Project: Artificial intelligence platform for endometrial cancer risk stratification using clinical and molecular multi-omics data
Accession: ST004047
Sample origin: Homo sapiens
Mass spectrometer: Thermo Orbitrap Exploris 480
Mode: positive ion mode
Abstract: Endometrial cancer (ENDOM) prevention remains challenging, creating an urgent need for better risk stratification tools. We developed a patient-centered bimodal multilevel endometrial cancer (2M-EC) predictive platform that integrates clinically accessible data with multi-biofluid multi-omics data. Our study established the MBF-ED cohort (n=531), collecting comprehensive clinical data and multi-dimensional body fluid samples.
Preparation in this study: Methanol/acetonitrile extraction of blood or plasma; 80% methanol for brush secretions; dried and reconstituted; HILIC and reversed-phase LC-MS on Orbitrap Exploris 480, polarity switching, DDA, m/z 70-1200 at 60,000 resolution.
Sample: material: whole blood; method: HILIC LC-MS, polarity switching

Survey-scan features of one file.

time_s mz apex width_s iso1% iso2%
31 169.101 6.0e5 5 - -
31 205.122 5.7e5 5 - -
31 458.353 5.5e5 4 - -
31 251.180 5.3e5 6 - -
32 91.054 6.0e6 6 - -
32 158.154 5.6e6 3 - -
32 109.101 5.5e6 7 10 -
32 292.202 4.9e6 3 - -
32 131.085 4.8e6 3 - -
32 245.175 4.3e6 3 - -
32 364.342 4.2e6 3 - -
32 395.364 4.2e6 3 14 -
32 368.316 4.2e6 4 18 -
32 121.101 4.0e6 3 - -
32 93.070 3.5e6 3 - -
32 118.065 3.2e6 5 - -
32 227.164 3.2e6 3 - -
32 133.101 3.1e6 3 - -
32 333.300 3.1e6 3 - -
32 267.207 3.0e6 3 - -
32 254.212 3.0e6 3 - -
32 105.070 3.0e6 5 - -
32 147.117 2.9e6 3 - -
32 394.270 2.7e6 3 - -
32 123.117 2.6e6 3 - -
32 401.341 2.6e6 3 - -
32 229.180 2.6e6 3 - -
32 180.175 2.6e6 5 - -
32 189.127 2.6e6 3 - -
32 207.138 2.5e6 4 - -
32 224.164 2.4e6 3 - -
32 341.266 2.4e6 2 - -
32 149.132 2.3e6 5 - -
32 227.212 2.2e6 4 - -
32 344.316 2.2e6 3 - -
32 256.227 2.2e6 6 - -
32 83.086 2.1e6 3 - -
32 485.289 1.9e6 4 - -
32 424.282 1.8e6 3 - -
32 79.054 1.8e6 4 - -
